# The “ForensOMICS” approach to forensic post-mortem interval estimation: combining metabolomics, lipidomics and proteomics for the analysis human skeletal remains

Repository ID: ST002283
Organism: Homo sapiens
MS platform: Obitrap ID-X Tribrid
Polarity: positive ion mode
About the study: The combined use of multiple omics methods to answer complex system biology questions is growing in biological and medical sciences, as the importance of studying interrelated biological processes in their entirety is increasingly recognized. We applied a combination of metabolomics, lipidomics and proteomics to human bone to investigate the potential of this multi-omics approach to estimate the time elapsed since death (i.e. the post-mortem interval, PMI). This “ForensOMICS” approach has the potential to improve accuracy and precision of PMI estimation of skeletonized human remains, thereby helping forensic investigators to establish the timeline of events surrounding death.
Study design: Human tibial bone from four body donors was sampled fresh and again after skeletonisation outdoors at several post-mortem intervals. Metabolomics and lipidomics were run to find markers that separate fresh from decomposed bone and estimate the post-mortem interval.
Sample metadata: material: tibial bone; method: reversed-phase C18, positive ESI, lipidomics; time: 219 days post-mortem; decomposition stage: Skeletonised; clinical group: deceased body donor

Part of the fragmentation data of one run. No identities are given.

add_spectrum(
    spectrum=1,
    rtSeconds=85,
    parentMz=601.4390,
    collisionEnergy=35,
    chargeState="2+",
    peaks={133.0855: 2629, 160.3833: 848, 173.4623: 9999, 177.1120: 1909, 188.6726: 870, 191.2454: 841, 194.9335: 807, 225.2856: 814, 393.2978: 815, 426.7700: 873, 457.5117: 1202, 585.4441: 1442, 586.2005: 898, 695.3050: 911}
)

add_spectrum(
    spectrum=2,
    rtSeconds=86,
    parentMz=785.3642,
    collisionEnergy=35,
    peaks={89.0593: 7431, 93.0109: 4401, 109.8546: 4621, 123.9765: 5400, 181.1557: 7177, 221.1376: 9389, 333.0872: 9999, 654.4623: 8529}
)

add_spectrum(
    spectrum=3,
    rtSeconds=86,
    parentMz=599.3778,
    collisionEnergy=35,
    peaks={89.0594: 9999, 133.0854: 5488, 173.0669: 3073, 253.9925: 3767, 282.8436: 3579, 324.1002: 4111}
)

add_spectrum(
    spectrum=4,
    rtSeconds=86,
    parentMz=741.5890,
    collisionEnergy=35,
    peaks={87.0437: 4472, 89.0593: 8173, 108.9154: 4963, 133.0855: 8246, 143.9196: 4985, 198.9710: 6664, 312.7802: 6894, 471.6903: 6313, 521.9441: 9999}
)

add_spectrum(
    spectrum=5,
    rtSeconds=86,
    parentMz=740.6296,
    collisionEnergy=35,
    peaks={89.0593: 9999, 90.9647: 4272, 91.8897: 3806, 94.9794: 4704, 127.9396: 5576, 145.9666: 7006, 203.8116: 6845, 276.8435: 6806, 311.7341: 7978, 364.7627: 7797}
)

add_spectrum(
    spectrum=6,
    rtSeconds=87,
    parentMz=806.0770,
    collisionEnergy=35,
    peaks={89.0594: 9999, 120.9508: 3779, 131.1454: 3855, 133.0852: 8857, 136.1242: 4421, 160.1481: 3879, 198.2474: 4172, 225.1226: 3986, 225.8226: 4111, 312.7396: 4419, 319.6940: 5234, 327.2290: 4978, 429.2575: 5146, 763.9720: 5346}
)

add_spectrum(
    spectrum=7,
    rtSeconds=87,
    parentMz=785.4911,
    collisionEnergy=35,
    peaks={89.0594: 3913, 104.9225: 4658, 114.0195: 4516, 133.0855: 5839, 162.0247: 7699, 162.9014: 6620, 179.8915: 6635, 189.2306: 7016, 193.9213: 7094, 214.1781: 8134, 274.3360: 9999, 328.8463: 8891, 382.9939: 8715, 654.1119: 8461}
)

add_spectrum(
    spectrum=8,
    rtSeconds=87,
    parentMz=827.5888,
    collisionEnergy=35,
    peaks={101.9600: 4846, 103.8612: 6083, 129.0019: 5888, 173.1671: 7592, 289.8312: 8925, 690.9862: 9843, 763.7057: 9999}
)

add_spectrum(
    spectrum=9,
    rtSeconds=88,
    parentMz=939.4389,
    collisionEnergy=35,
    peaks={109.0687: 4152, 132.9175: 5283, 157.0720: 7597, 241.0295: 7802, 514.3909: 7768, 520.3932: 8525, 521.1619: 7983, 565.8887: 7719, 602.7432: 8324, 663.3057: 9999, 854.7927: 8456}
)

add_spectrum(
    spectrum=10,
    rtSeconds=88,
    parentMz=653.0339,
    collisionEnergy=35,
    peaks={89.0595: 9999, 144.8718: 5580, 266.9427: 6015, 352.7613: 5239, 460.1492: 5190}
)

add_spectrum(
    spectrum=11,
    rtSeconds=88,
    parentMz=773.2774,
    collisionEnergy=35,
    peaks={89.0593: 9999, 109.9049: 2973, 115.8857: 3564, 133.0858: 8691, 162.0643: 3930, 170.8643: 4438, 366.8130: 5175, 384.9084: 4567, 414.6731: 4848, 434.8516: 5981, 498.9025: 5512, 551.5968: 5429, 748.3965: 5566}
)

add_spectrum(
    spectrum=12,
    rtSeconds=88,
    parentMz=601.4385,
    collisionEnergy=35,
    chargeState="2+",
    peaks={133.0855: 5590, 173.4556: 7934, 173.4652: 9999, 179.6864: 1311, 353.7341: 1372, 408.2380: 1285, 458.1325: 1423, 478.5268: 1391, 481.3007: 1537, 634.0295: 1598, 709.6891: 1741, 757.1214: 1426, 883.1824: 1611, 1150.4762: 1564}
)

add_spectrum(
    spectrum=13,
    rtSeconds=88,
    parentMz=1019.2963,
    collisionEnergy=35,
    peaks={106.9920: 4880, 108.0930: 5234, 112.9964: 6352, 116.0731: 5175, 125.1507: 7250, 129.9844: 6576, 214.8563: 7680, 276.8243: 9999, 394.6870: 8354, 407.4321: 9472, 933.8820: 8661}
)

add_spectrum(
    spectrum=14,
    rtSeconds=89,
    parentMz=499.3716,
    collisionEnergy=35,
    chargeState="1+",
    peaks={85.1105: 5956, 189.2270: 7792, 226.9509: 9999, 294.8772: 9901, 362.8643: 7577}
)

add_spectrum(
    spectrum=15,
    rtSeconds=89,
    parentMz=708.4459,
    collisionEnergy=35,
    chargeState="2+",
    peaks={133.0855: 1407, 173.4599: 9999, 177.1112: 1174, 439.2015: 2259, 495.2655: 4328, 551.3268: 1581, 607.3896: 1770, 663.4510: 2973, 664.2386: 1030, 691.4650: 1494, 867.5501: 895, 1160.9312: 1169, 1189.4371: 947, 1403.0330: 871}
)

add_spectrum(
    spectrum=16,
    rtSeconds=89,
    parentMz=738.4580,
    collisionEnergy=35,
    peaks={89.0595: 7773, 132.8314: 4189, 133.0855: 9999, 143.9686: 4138, 164.8485: 5117, 167.7979: 5258, 213.0340: 4668, 282.9621: 4892}
)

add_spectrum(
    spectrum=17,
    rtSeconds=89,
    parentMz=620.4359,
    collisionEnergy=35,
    peaks={89.0594: 5082, 129.9726: 1169, 133.0855: 4157, 177.1117: 2193, 233.1896: 1062, 277.2158: 2431, 413.6822: 1009, 491.2848: 1424, 603.4092: 2546, 620.4396: 9999}
)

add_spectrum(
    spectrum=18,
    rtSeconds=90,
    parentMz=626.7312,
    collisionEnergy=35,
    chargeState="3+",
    peaks={161.6358: 942, 170.8408: 1012, 173.4606: 9999, 177.1118: 2878, 199.8380: 1025, 221.1385: 3200, 252.6131: 1001, 283.2629: 1254, 316.6432: 1354, 435.5791: 1288, 668.6717: 1242, 679.7836: 1272, 1350.6829: 1306, 1488.1299: 1267}
)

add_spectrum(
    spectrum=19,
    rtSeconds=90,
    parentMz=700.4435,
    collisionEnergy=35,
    peaks={89.0601: 9999, 133.0811: 2827, 133.0864: 7753, 140.8722: 1676, 177.1130: 4082, 205.2597: 1701, 206.1299: 1885, 211.2159: 1621, 221.1394: 2355, 246.0558: 1576, 297.3448: 1634}
)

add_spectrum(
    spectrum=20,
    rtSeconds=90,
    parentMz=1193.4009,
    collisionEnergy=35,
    peaks={128.9114: 5786, 166.9949: 7089, 265.1276: 6850, 266.1963: 7011, 298.0981: 7055, 570.7214: 9999}
)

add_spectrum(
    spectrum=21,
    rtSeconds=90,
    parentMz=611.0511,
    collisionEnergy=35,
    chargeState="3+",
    peaks={173.4592: 9999, 174.9006: 1500, 177.1117: 5043, 199.1247: 1888, 211.8954: 1555, 221.1383: 3564, 309.4766: 1676, 319.0982: 1977, 431.7694: 1505, 619.1516: 1572, 657.2966: 1860, 699.7038: 1642, 1328.7410: 1927, 1553.6477: 2009}
)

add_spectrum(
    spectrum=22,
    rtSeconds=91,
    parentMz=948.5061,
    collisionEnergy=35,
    peaks={111.0776: 3961, 133.0856: 9999, 134.0002: 4764, 177.1121: 6162, 180.7938: 5945, 227.0105: 6606, 443.1935: 6194}
)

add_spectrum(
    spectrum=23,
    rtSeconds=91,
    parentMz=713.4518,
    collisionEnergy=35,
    peaks={89.0601: 9999, 90.0633: 3610, 113.9286: 3696, 133.0862: 7919, 165.9301: 3733, 188.0296: 3925, 190.8871: 3735, 288.1802: 4016, 392.2404: 3672, 562.1771: 3789, 605.1395: 4687}
)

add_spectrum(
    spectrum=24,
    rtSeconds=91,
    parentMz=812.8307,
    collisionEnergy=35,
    peaks={87.0438: 5229, 103.0787: 5439, 108.0838: 5756, 118.0258: 6669, 134.9160: 6669, 182.0293: 7138, 253.2651: 7778, 278.2717: 7817, 394.9867: 9999, 509.1194: 8246, 509.8166: 9091, 628.2331: 9408}
)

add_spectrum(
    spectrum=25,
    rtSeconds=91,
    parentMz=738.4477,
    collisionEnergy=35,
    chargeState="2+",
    peaks={133.0855: 5786, 173.4539: 2358, 173.4635: 9999, 177.1116: 1229, 241.1480: 1191, 283.1748: 1709, 326.2969: 934, 327.2007: 1055, 343.6834: 949, 359.2435: 940, 375.2020: 1062, 388.3398: 964, 627.8025: 983, 1023.8737: 1431}
)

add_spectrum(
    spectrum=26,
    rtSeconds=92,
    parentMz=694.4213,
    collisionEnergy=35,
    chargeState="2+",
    peaks={133.0855: 9999, 137.0589: 977, 155.0698: 1245, 173.4550: 2217, 173.4642: 6699, 177.1115: 2284, 178.1148: 996, 195.1219: 1125, 327.2007: 1554, 331.1741: 1410, 591.5843: 961, 624.2008: 1009, 677.3893: 960, 1238.3030: 978}
)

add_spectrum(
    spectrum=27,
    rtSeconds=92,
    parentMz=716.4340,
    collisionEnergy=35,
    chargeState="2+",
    peaks={133.0855: 9999, 173.4566: 5512, 173.4661: 4184, 175.0958: 1130, 177.1117: 3037, 221.1377: 1128, 239.1483: 1592, 241.2159: 2888, 283.1745: 1384, 287.1494: 1031, 327.1999: 1266, 419.2299: 1000, 503.3059: 2932, 699.4882: 2646}
)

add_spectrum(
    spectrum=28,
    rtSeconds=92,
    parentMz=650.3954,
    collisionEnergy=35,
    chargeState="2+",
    peaks={133.0855: 9999, 155.0700: 624, 173.4614: 7421, 177.1119: 3403, 195.1222: 949, 239.1481: 2060, 243.1228: 643, 283.1743: 1462, 294.5205: 702, 327.2013: 995, 331.1738: 1258, 371.2275: 838, 375.2017: 1009, 415.2535: 941}
)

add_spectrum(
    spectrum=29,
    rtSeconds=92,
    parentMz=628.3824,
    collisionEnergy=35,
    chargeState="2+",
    peaks={133.0855: 9999, 173.4569: 2954, 173.4665: 1573, 177.1116: 3174, 195.1221: 1036, 221.1378: 1202, 239.1485: 1072, 241.2157: 2463, 283.1745: 1213, 327.2003: 873, 415.2536: 5312, 419.2271: 1063, 459.2777: 829, 611.4351: 2131}
)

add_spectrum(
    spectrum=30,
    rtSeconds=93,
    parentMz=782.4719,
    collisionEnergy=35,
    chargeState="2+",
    peaks={133.0856: 3132, 171.5139: 883, 173.4543: 2895, 173.4639: 9999, 177.1114: 1265, 180.5731: 800, 286.1912: 887, 373.2176: 1185, 374.5523: 950, 415.2531: 1172, 422.9913: 1064, 503.0898: 1054, 544.8259: 1083, 1048.9490: 1031}
)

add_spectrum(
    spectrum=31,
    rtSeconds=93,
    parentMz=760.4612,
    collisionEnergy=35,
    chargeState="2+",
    peaks={133.0855: 9999, 147.3415: 1761, 147.3514: 2492, 147.3624: 3696, 147.3717: 1684, 173.4597: 9237, 177.1116: 4367, 241.2156: 1921, 327.2002: 1570, 415.2519: 1466, 459.2800: 1716, 547.3304: 2201, 561.3121: 1577, 736.2764: 1555}
)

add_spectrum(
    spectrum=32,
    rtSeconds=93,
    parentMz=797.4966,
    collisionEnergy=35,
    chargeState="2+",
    peaks={133.0855: 7343, 134.0889: 712, 173.4606: 9999, 177.1118: 3029, 199.1252: 1332, 221.1377: 2320, 221.1831: 674, 251.6644: 929, 342.7841: 623, 353.2195: 739, 397.2429: 1078, 1055.4154: 653, 1092.6820: 840, 1399.4838: 645}
)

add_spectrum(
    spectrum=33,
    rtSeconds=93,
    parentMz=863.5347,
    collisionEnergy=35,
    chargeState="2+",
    peaks={173.4585: 9999, 177.1114: 2110, 177.2525: 1024, 188.9827: 1161, 215.4039: 1243, 240.9728: 1110, 332.9376: 1055, 430.2661: 1124, 469.8972: 1315, 551.3667: 1159, 980.4050: 1416, 1566.3820: 1241, 1641.1118: 1393}
)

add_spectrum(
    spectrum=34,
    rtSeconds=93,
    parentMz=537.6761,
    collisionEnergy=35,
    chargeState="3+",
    peaks={147.3433: 1824, 147.3541: 1903, 147.3626: 2113, 147.3730: 1621, 173.4608: 9501, 177.1118: 9999, 199.1249: 3894, 199.6265: 2348, 221.1378: 5956, 229.6518: 1655, 243.1504: 3493, 251.6637: 1534, 265.1638: 2593, 353.2164: 1499}
)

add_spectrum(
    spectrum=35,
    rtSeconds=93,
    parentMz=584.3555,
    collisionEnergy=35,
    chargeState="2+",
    peaks={111.0437: 1193, 133.0855: 9999, 173.4624: 5239, 177.1117: 2593, 195.1225: 1323, 221.1379: 1196, 239.1479: 1615, 241.2159: 2602, 283.1747: 1686, 371.2276: 7001, 385.2072: 1243, 567.3288: 1391, 567.4081: 1455, 567.4465: 1415}
)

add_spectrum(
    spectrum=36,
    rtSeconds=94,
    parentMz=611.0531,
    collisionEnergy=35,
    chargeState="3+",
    peaks={147.3355: 1739, 147.3441: 1952, 147.3545: 3706, 147.3638: 3127, 147.3738: 1771, 147.3826: 1248, 149.9588: 1302, 173.4581: 9999, 177.1115: 5087, 229.1469: 1484, 336.5441: 1648, 529.3231: 1680, 564.6978: 1590, 1014.3224: 1771}
)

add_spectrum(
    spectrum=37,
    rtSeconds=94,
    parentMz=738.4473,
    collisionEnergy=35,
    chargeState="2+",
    peaks={133.0855: 9999, 171.6953: 1333, 173.4551: 2876, 173.4642: 8608, 177.1119: 4443, 317.1523: 1501, 327.2005: 2458, 371.2276: 1993, 375.1990: 1741, 403.1496: 1481, 412.6115: 1327, 419.2270: 1883, 472.8545: 1366, 542.3808: 1416}
)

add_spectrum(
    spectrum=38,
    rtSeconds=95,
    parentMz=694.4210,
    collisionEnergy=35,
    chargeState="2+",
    peaks={133.0855: 9999, 155.0700: 991, 173.4613: 6747, 177.1118: 3086, 239.1484: 1886, 283.1748: 1406, 327.2006: 1236, 331.1748: 1041, 371.2269: 2124, 415.2525: 1042, 463.2528: 939, 547.3303: 929, 677.3934: 1589, 1081.8737: 936}
)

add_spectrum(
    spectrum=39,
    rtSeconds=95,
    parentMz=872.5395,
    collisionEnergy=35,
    peaks={120.0810: 2920, 121.8763: 3198, 133.0856: 9999, 183.1949: 3235, 205.8270: 3664, 224.8470: 3945, 250.3102: 3501, 361.6871: 4025, 402.0662: 4043, 404.8152: 3798, 686.4830: 4953, 822.0748: 4516, 855.5079: 8339, 872.5436: 5610}
)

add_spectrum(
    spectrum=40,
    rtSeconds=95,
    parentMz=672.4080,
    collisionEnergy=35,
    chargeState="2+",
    peaks={133.0858: 9999, 155.0699: 1096, 173.4555: 2341, 173.4651: 3423, 177.1120: 3376, 195.1229: 1094, 239.1489: 1734, 241.2159: 1545, 283.1753: 1810, 327.2014: 1465, 371.2281: 1455, 375.2004: 1049, 415.2545: 1745, 459.2806: 4577}
)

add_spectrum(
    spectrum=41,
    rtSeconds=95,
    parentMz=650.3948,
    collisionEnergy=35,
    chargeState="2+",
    peaks={133.0855: 9999, 155.0700: 1138, 173.4634: 5527, 177.1117: 2702, 195.1221: 1023, 239.1480: 1664, 243.1225: 1046, 283.1750: 2145, 327.2006: 1628, 331.1743: 1291, 371.2275: 1152, 415.2543: 1138, 633.3644: 1521, 1045.5988: 1164}
)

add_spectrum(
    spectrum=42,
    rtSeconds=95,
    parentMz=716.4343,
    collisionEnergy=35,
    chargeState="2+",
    peaks={133.0855: 9999, 147.3568: 2541, 173.4604: 5414, 175.0961: 1237, 177.1118: 3901, 221.1380: 1352, 239.1488: 1577, 241.2153: 2353, 283.1747: 1158, 375.2006: 1198, 419.2269: 1246, 503.3063: 5214, 517.2836: 1308, 699.4838: 1805}
)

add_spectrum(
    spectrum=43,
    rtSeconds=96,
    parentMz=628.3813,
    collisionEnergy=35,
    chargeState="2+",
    peaks={133.0855: 9999, 173.4576: 7533, 173.4667: 2043, 177.1118: 3117, 191.5078: 1136, 221.1374: 1214, 241.2158: 1516, 283.1748: 1644, 415.2532: 3313, 429.2321: 1406, 483.2682: 1157, 611.3521: 1205, 611.4319: 1288, 845.1939: 1112}
)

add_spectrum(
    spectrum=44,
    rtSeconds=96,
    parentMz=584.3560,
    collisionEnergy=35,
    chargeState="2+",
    peaks={133.0855: 9999, 151.0963: 1038, 173.4632: 4606, 177.1118: 3835, 195.1223: 1500, 239.1481: 1465, 241.2157: 2278, 283.1743: 1625, 287.1496: 1000, 327.2004: 1435, 371.2274: 5883, 385.2059: 1484, 567.4083: 1438, 567.4465: 1576}
)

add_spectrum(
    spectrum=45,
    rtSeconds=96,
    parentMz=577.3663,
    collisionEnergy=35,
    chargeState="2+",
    peaks={133.0855: 9999, 173.4581: 8485, 173.4675: 2021, 175.0955: 1142, 177.1117: 6166, 199.1248: 1471, 221.1380: 3569, 229.6513: 1112, 243.1510: 1387, 283.1748: 1568, 397.2437: 1196, 560.3872: 2226, 568.8524: 1186, 916.5666: 1233}
)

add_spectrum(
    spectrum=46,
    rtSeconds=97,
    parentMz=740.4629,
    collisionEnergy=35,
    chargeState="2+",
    peaks={133.0855: 5239, 173.4570: 4128, 173.4667: 2165, 177.1117: 2973, 221.1380: 900, 309.1895: 903, 353.2182: 678, 503.3038: 577, 723.4354: 9999, 740.4626: 9003, 943.3388: 594, 1324.1465: 578, 1429.7740: 629, 1474.5978: 861}
)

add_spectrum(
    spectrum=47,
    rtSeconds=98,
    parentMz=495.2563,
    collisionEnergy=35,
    peaks={70.0648: 9999, 87.0439: 2993, 89.0594: 8730, 114.8559: 2956, 114.9506: 3183, 125.1056: 3523, 133.0855: 5673, 150.1839: 2983, 155.0811: 4875, 214.8142: 3039, 280.1242: 3235, 283.2632: 4118}
)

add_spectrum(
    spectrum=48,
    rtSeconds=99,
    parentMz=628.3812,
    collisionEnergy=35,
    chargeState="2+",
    peaks={133.0855: 9999, 173.4545: 3296, 173.4641: 9394, 175.0963: 1284, 177.1118: 2849, 241.2150: 3183, 283.1742: 1158, 327.2005: 1615, 343.3135: 1106, 371.2277: 1542, 415.2536: 7865, 429.2337: 1672, 611.4334: 2593, 1168.9178: 1214}
)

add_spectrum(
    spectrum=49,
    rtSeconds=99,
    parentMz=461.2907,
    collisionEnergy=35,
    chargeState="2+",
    peaks={121.0644: 7938, 133.0855: 4843, 147.0800: 909, 165.0906: 2922, 173.4613: 9999, 177.1117: 2347, 209.1169: 1368, 221.1377: 1163, 391.0485: 710, 416.2555: 1145, 615.3802: 1339, 641.3964: 2409, 650.6535: 750, 768.5369: 1881}
)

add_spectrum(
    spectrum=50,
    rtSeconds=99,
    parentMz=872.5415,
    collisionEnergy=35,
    peaks={115.0699: 4590, 133.0855: 9999, 198.8530: 6326, 259.9124: 8427, 434.7988: 8314, 435.4424: 7573, 609.8381: 7260, 740.2288: 8849, 828.9284: 7545, 858.1278: 8575}
)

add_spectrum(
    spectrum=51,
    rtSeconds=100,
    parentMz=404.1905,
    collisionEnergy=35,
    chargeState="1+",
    peaks={65.8899: 897, 70.0648: 1119, 97.8604: 749, 105.0260: 823, 128.0180: 790, 404.1905: 9999}
)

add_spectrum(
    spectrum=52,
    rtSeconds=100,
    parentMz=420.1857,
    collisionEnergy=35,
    peaks={69.9040: 853, 85.1013: 998, 134.9825: 811, 149.0229: 1288, 163.0087: 751, 165.8624: 736, 172.0337: 729, 211.8698: 771, 241.9680: 700, 286.1344: 767, 420.1871: 9999}
)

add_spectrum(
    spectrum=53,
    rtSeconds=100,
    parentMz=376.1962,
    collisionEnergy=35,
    peaks={135.1138: 955, 217.9116: 978, 231.0763: 1150, 363.1647: 879, 366.7621: 1043, 376.1960: 9999}
)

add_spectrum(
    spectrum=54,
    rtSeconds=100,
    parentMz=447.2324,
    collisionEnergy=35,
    peaks={73.0824: 984, 89.0594: 2131, 133.0854: 1324, 149.0229: 937, 223.8675: 920, 304.1602: 1150, 348.2114: 1238, 447.2331: 9999}
)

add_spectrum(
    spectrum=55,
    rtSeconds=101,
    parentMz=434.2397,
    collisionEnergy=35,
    peaks={68.8869: 1657, 70.8993: 1781, 89.0595: 3792, 122.1401: 1877, 133.0857: 2773, 159.0824: 2071, 162.8982: 1766, 202.9365: 1904, 219.0645: 1802, 249.9238: 2122, 275.2352: 2267, 402.1743: 2102, 419.1659: 2186, 434.2371: 9999}
)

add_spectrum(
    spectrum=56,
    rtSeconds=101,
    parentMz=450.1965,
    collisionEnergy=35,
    peaks={70.0649: 2494, 89.0595: 4057, 191.8040: 2043, 315.0928: 1970, 329.3401: 2004, 340.3993: 2319, 450.1959: 9999}
)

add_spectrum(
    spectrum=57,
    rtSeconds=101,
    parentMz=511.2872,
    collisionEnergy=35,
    peaks={70.0649: 8361, 89.0593: 9999, 133.0855: 6452, 137.0233: 6522, 165.0258: 3856, 171.0119: 3635, 283.7120: 3354, 376.4524: 4266, 414.8390: 3683, 480.8973: 3990}
)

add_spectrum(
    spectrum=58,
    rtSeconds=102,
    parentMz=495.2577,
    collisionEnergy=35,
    peaks={70.0649: 9999, 128.0598: 4383, 164.9195: 4536, 221.0496: 5786, 463.3110: 4297}
)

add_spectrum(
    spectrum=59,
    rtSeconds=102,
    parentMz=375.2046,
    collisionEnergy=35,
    peaks={70.0650: 6413, 92.9790: 3650, 195.8717: 4346, 306.8517: 5768, 375.2022: 9999}
)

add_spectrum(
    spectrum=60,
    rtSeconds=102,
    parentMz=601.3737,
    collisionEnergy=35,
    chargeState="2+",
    peaks={121.0644: 7211, 131.0697: 1359, 131.0851: 1247, 133.0855: 9999, 165.0902: 1230, 173.4606: 5537, 175.0961: 1247, 177.1117: 5854, 199.1248: 1312, 221.1379: 2058, 225.1267: 1919, 269.1530: 3796, 828.5133: 1240, 1080.6489: 2754}
)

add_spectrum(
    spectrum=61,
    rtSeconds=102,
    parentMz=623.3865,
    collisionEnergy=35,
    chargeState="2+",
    peaks={121.0644: 6064, 131.0698: 1052, 131.0851: 1511, 133.0855: 9999, 147.0798: 1950, 165.0903: 1516, 173.4548: 1036, 173.4639: 3859, 177.1117: 4409, 221.1380: 2993, 225.1269: 2619, 269.1528: 3322, 313.1787: 1072, 1124.6722: 1559}
)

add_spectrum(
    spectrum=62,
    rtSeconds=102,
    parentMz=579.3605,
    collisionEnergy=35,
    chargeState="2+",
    peaks={121.0644: 6982, 131.0697: 1181, 133.0855: 9999, 147.0800: 1804, 147.3587: 1229, 165.0903: 1313, 173.4607: 3056, 177.1117: 5468, 199.1249: 1478, 221.1379: 2683, 225.1270: 2876, 269.1530: 3996, 1036.6223: 4609, 1037.6293: 1507}
)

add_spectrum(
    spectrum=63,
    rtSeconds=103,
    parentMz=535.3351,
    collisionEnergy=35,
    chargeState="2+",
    peaks={105.0695: 9999, 121.0644: 3740, 130.0647: 1031, 133.0855: 4191, 136.0389: 2418, 147.0800: 771, 165.0907: 1048, 173.4591: 1535, 177.1118: 1888, 199.1248: 948, 221.1379: 1420, 225.1268: 973, 269.1532: 1683, 948.5717: 3120}
)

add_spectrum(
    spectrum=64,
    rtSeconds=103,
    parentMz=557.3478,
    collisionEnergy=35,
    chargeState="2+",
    peaks={105.0695: 9999, 121.0644: 3403, 131.0852: 668, 133.0855: 5502, 147.0799: 1213, 165.0906: 832, 173.4564: 827, 177.1117: 2873, 199.1244: 811, 221.1377: 1422, 225.1269: 729, 269.1529: 1802, 540.4156: 693, 992.5976: 2937}
)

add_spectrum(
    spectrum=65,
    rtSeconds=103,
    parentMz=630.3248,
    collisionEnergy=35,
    peaks={89.0595: 9999, 97.9334: 5234, 103.0873: 5297, 109.8417: 5307, 133.0856: 7016, 227.1028: 6171, 284.1243: 7646, 312.0411: 5600, 410.4621: 5131, 580.0102: 6484, 630.3191: 7587}
)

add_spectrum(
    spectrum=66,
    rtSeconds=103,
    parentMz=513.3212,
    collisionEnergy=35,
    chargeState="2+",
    peaks={105.0695: 9999, 121.0644: 3227, 133.0855: 3960, 147.0799: 904, 165.0905: 881, 173.4647: 827, 177.1116: 1610, 221.1380: 988, 225.1268: 1008, 269.1529: 1185, 327.2007: 673, 328.2037: 601, 904.5450: 3220, 905.5486: 940}
)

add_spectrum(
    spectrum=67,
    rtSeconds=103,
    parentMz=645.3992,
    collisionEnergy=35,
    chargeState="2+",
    peaks={121.0644: 3213, 133.0855: 9999, 147.0802: 1066, 165.0903: 1169, 173.4543: 1246, 173.4636: 6694, 175.0961: 969, 177.1117: 4248, 221.1378: 2727, 225.1266: 1318, 269.1533: 3093, 283.1743: 1409, 460.2836: 1625, 828.5153: 1207}
)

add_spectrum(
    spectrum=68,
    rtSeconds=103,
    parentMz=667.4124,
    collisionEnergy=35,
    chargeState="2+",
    peaks={121.0644: 3779, 131.0698: 1222, 133.0855: 9999, 147.3569: 2575, 147.3664: 1471, 173.4554: 2048, 173.4650: 3342, 175.0959: 1759, 177.1117: 4799, 221.1379: 3425, 225.1268: 1503, 269.1526: 2496, 667.4100: 2416, 916.5648: 1570}
)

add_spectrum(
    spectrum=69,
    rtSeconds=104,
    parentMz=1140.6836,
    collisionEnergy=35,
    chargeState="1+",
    peaks={121.0644: 4699, 131.0702: 2690, 133.0856: 5961, 147.0799: 2001, 177.1118: 4921, 225.1266: 2800, 269.1538: 4245, 625.9662: 2350, 667.8682: 2688, 691.3161: 2800, 965.3076: 2905, 1140.6788: 9999}
)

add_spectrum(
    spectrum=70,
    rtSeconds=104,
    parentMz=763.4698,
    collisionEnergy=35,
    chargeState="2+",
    peaks={131.0849: 706, 133.0855: 2269, 173.4612: 9999, 177.1121: 834, 225.1272: 726, 227.2002: 3037, 334.0108: 557, 357.3873: 522, 380.6678: 501, 882.0884: 684, 920.5652: 638, 1012.1415: 634, 1032.8857: 801, 1519.7850: 622}
)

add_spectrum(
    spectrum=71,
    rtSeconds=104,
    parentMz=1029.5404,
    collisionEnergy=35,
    peaks={102.8764: 477, 109.0684: 464, 109.1060: 580, 115.1136: 532, 120.0330: 468, 134.8408: 572, 141.9163: 603, 162.9289: 671, 221.0047: 728, 298.9455: 696, 469.0332: 867, 654.3076: 792, 831.1368: 911, 1029.5369: 9999}
)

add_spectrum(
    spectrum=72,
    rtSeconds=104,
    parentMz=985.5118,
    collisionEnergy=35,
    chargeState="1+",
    peaks={196.9845: 339, 225.8586: 389, 388.6574: 373, 414.9575: 355, 492.4164: 399, 496.9050: 432, 514.5315: 433, 889.3903: 468, 954.9619: 453, 985.5079: 9999}
)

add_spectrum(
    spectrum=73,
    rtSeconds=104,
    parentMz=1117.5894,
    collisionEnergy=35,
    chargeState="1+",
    peaks={107.1310: 621, 108.9817: 586, 167.8863: 794, 181.7965: 947, 189.9619: 1018, 209.8922: 1092, 271.0168: 1037, 315.7358: 976, 350.4033: 1205, 391.1614: 1117, 423.2674: 1014, 517.2382: 1084, 824.4641: 1312, 1117.5914: 9999}
)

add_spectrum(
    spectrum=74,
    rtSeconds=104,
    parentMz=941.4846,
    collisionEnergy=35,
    peaks={110.0610: 264, 134.0459: 303, 186.9536: 401, 193.9191: 456, 232.1399: 518, 328.3657: 417, 345.8630: 465, 689.7069: 465, 765.2865: 510, 833.3132: 475, 941.4825: 9999}
)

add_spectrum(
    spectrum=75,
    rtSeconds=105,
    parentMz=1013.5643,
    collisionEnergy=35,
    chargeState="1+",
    peaks={102.9924: 253, 106.8848: 295, 155.0676: 420, 184.9550: 410, 267.8906: 433, 298.7924: 388, 333.4077: 440, 390.3976: 477, 1013.5600: 9999}
)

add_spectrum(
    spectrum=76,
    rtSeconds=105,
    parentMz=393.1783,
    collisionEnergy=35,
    peaks={65.0338: 7671, 85.1009: 9296, 142.1527: 9999, 172.7894: 7919, 176.9500: 8016, 188.0712: 8529, 191.9575: 9204, 272.0092: 8927, 357.8156: 8697}
)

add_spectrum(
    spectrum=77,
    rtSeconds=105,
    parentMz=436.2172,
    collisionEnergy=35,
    peaks={65.0298: 2505, 70.0650: 2705, 84.0804: 3776, 89.0596: 2893, 105.0697: 4995, 105.9387: 2866, 195.1218: 3894, 345.1954: 9999, 405.2172: 8886}
)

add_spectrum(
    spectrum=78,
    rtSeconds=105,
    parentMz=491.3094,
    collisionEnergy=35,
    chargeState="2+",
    peaks={105.0695: 9999, 121.0644: 3437, 133.0855: 3083, 136.0389: 818, 147.0800: 732, 165.0905: 925, 173.4595: 916, 177.1117: 1485, 221.1378: 467, 225.1269: 610, 269.1532: 822, 843.4924: 1021, 860.5192: 2898, 861.5226: 891}
)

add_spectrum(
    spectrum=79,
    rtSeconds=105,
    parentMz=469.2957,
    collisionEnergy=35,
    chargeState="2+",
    peaks={105.0695: 9999, 121.0644: 2951, 133.0855: 2688, 147.0800: 768, 165.0906: 597, 173.4564: 1011, 173.4658: 829, 177.1117: 964, 221.1380: 751, 269.1530: 736, 284.1786: 564, 452.3664: 536, 799.4682: 744, 816.4936: 2230}
)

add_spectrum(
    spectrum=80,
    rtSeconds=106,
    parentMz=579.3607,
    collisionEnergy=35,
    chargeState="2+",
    peaks={121.0644: 5620, 131.0852: 1087, 133.0855: 9999, 165.0904: 2085, 173.4544: 2531, 173.4638: 9198, 177.1116: 4074, 199.1251: 1203, 221.1375: 1744, 225.1269: 1197, 269.1527: 2524, 696.4339: 1244, 1036.6255: 4023, 1155.7509: 992}
)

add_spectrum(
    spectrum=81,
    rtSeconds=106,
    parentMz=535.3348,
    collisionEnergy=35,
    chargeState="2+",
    peaks={105.0695: 9999, 121.0644: 3581, 133.0855: 4172, 136.0389: 1262, 147.0800: 1360, 165.0906: 1124, 173.4609: 5146, 177.1117: 2350, 221.1380: 1174, 225.1274: 1009, 269.1530: 1959, 679.4091: 1052, 948.5709: 3134, 949.5721: 960}
)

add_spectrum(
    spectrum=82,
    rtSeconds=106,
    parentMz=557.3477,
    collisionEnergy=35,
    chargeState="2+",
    peaks={105.0695: 9999, 121.0644: 3466, 131.0852: 1227, 133.0855: 5390, 165.0905: 1095, 173.4557: 4550, 173.4653: 5903, 177.1118: 2130, 214.7682: 729, 221.1379: 954, 269.1532: 1268, 333.2303: 726, 679.4128: 749, 992.5967: 1841}
)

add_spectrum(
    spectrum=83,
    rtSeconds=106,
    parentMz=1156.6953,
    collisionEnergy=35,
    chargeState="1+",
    peaks={133.0855: 7099, 137.8743: 1621, 147.0802: 3459, 173.7924: 1743, 225.1272: 5786, 269.1534: 2907, 301.1490: 1976, 325.2942: 2430, 373.2168: 4411, 497.9585: 2202, 737.3973: 2369, 886.7056: 2291, 959.6791: 2297, 1156.6898: 9999}
)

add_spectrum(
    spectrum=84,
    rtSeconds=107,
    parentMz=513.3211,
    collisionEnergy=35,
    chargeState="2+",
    peaks={105.0695: 9999, 121.0643: 3503, 133.0855: 3764, 147.0798: 944, 173.4622: 6918, 177.1117: 1710, 221.1378: 1102, 269.1531: 1804, 527.0723: 770, 635.3804: 720, 723.8165: 725, 756.5638: 737, 887.5120: 862, 904.5449: 2741}
)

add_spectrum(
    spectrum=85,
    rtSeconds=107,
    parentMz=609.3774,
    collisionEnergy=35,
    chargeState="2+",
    peaks={121.0645: 1998, 131.0853: 2337, 133.0855: 6044, 147.0800: 2248, 147.3478: 1926, 147.3579: 4890, 147.3677: 2445, 147.3766: 1577, 173.4599: 9999, 177.1118: 2278, 225.1267: 6669, 373.2162: 2524, 1096.6577: 8891, 1097.6655: 1894}
)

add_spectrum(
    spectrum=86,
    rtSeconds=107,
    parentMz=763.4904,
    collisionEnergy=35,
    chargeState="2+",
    peaks={133.0855: 1835, 173.4557: 1372, 173.4652: 1804, 177.1118: 774, 221.1377: 654, 225.1267: 590, 227.2001: 9999, 228.2034: 613, 283.1732: 309, 375.2017: 305, 662.2543: 285, 672.4941: 274, 1265.7198: 368, 1282.7483: 372}
)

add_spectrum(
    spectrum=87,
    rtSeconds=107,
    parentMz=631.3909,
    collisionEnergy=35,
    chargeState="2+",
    peaks={121.0644: 2685, 133.0855: 5859, 147.0800: 2617, 173.4552: 1777, 173.4647: 4155, 177.1118: 2556, 221.1380: 1860, 225.1269: 5000, 227.2000: 2915, 251.1429: 1686, 373.2166: 1964, 1036.6301: 1457, 1140.6848: 9999, 1141.6885: 3039}
)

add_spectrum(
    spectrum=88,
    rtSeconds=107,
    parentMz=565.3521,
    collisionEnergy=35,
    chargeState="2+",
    peaks={106.0728: 1113, 121.0644: 1776, 133.0855: 4326, 147.0801: 2023, 147.3521: 1415, 147.3634: 1448, 173.4577: 2820, 177.1117: 1459, 225.1267: 2722, 269.1539: 984, 904.5457: 1503, 991.5775: 1518, 1008.6066: 9999, 1009.6097: 2179}
)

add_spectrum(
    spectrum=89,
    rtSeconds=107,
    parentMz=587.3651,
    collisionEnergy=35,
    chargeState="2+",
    peaks={121.0644: 1994, 131.0852: 1034, 133.0855: 4084, 147.0800: 2068, 173.4630: 4108, 177.1117: 2484, 221.1377: 893, 225.1268: 3835, 269.1533: 1162, 373.2169: 765, 948.5740: 1930, 1035.6104: 1426, 1052.6318: 9999, 1053.6349: 2571}
)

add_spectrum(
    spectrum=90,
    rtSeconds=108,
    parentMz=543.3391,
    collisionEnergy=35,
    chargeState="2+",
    peaks={105.0694: 9999, 106.0727: 320, 121.0643: 580, 133.0854: 1411, 147.0799: 628, 173.4618: 1328, 177.1115: 693, 225.1268: 874, 269.1530: 436, 373.2154: 326, 860.5193: 601, 947.5536: 835, 964.5816: 4194, 965.5847: 837}
)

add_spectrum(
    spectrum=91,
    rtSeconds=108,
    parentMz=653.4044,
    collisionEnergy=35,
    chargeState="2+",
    peaks={121.0644: 2138, 131.0852: 1628, 133.0855: 7289, 147.0799: 2946, 173.4571: 4316, 173.4666: 1891, 177.1116: 3386, 221.1378: 2081, 225.1267: 4855, 227.2000: 8993, 373.2162: 1987, 495.3460: 1670, 1184.7109: 9999, 1185.7120: 1911}
)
